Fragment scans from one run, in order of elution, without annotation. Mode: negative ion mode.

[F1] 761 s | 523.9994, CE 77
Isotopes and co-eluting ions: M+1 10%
59.1057 / 31; 67.1450 / 27; 78.9594 / 100; 90.7844 / 34; 91.5183 / 26; 114.7685 / 31; 323.3464 / 30

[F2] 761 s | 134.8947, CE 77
52.9233 / 1; 99.9258 / 10; 125.0412 / 1; 134.8949 / 100

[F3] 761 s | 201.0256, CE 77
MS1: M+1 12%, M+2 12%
59.0139 / 100; 69.2322 / 6; 78.9592 / 6; 157.0363 / 6

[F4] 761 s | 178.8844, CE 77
78.9591 / 100; 96.9696 / 13; 99.0083 / 2; 178.8848 / 18

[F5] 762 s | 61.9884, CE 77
45.9935 / 7; 61.9885 / 100

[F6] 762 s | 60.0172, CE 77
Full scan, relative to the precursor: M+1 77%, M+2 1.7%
60.0173 / 100

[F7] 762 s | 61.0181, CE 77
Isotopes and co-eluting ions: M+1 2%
61.0182 / 100

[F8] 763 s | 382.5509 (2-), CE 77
89.2737 / 17; 108.9360 / 21; 134.0478 / 100; 300.4131 / 28; 312.1515 / 20; 339.0804 / 29; 655.0635 / 22

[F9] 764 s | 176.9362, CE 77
43.9969 / 6; 78.9592 / 100; 95.9865 / 8; 158.9259 / 10; 176.9361 / 11

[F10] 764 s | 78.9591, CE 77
62.9642 / 2; 78.9592 / 100

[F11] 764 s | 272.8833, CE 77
99.9258 / 36; 116.9287 / 100; 254.8718 / 5; 272.8868 / 10

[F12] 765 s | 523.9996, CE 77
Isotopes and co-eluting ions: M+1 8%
67.7817 / 79; 78.9589 / 100; 265.3738 / 66; 369.9355 / 76; 379.4134 / 83

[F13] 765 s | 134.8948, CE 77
57.9166 / 2; 99.9260 / 12; 134.8949 / 100

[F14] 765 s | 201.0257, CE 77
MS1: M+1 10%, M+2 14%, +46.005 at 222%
59.0139 / 100; 66.0717 / 4; 83.1067 / 6; 143.9028 / 5; 157.0357 / 8; 201.0263 / 6

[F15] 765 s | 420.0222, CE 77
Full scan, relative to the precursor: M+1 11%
52.9270 / 8; 65.9957 / 8; 78.9591 / 100; 86.9278 / 10; 96.9699 / 19; 126.0833 / 9; 138.9805 / 9; 253.1399 / 11; 322.0442 / 44; 395.8716 / 9

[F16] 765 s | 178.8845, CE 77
62.8220 / 6; 78.9592 / 100; 96.9700 / 26; 178.8848 / 20

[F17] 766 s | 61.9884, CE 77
45.9935 / 7; 61.9885 / 100

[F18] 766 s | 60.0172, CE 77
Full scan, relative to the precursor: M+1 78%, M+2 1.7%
60.0173 / 100

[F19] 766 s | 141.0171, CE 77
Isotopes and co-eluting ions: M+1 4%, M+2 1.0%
59.0139 / 100

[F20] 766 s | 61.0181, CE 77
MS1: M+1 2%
61.0182 / 100

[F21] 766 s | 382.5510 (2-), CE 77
80.6128 / 29; 97.1653 / 30; 110.4480 / 27; 134.0472 / 100; 147.1573 / 23; 174.8591 / 28; 522.4130 / 26

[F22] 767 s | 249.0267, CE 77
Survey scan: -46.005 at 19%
66.9486 / 57; 77.0109 / 100; 79.0067 / 64; 124.0196 / 77; 126.0161 / 63; 141.9417 / 41; 237.9310 / 32

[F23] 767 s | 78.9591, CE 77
47.5999 / 2; 62.9642 / 3; 78.9592 / 100

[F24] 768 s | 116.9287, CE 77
73.0296 / 58; 99.9262 / 36; 116.9288 / 100

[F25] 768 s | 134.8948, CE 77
43.1718 / 2; 59.2950 / 2; 59.6970 / 2; 66.2080 / 2; 99.9259 / 14; 134.8948 / 100

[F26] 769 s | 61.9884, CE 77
45.9935 / 7; 61.9885 / 100

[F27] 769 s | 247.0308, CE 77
64.9526 / 45; 74.9952 / 5; 77.0108 / 100; 90.0320 / 14; 122.0044 / 3; 124.0197 / 94; 155.9919 / 10

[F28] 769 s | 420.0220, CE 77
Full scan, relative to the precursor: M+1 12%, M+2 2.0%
78.9592 / 100; 96.9701 / 22; 131.9169 / 11; 141.8178 / 10; 154.9794 / 9; 172.9287 / 10; 322.0461 / 32

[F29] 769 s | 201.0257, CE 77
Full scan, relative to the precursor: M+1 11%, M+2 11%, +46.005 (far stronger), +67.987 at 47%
46.6106 / 4; 47.8765 / 5; 55.5020 / 5; 59.0139 / 100; 90.3822 / 4; 201.0266 / 5

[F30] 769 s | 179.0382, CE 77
58.4020 / 14; 60.7897 / 16; 78.9592 / 100; 84.3055 / 14; 96.9699 / 48; 105.7062 / 15; 166.3192 / 19

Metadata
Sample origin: Escherichia coli
Mass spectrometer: Thermo Orbitrap Exploris 240
Preparation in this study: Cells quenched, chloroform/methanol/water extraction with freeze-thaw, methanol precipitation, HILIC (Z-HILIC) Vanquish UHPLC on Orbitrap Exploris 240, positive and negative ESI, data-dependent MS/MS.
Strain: clinical isolate
Time: 0 h
Dose: 4x MIC
Material: bacterial cell pellet
Dataset: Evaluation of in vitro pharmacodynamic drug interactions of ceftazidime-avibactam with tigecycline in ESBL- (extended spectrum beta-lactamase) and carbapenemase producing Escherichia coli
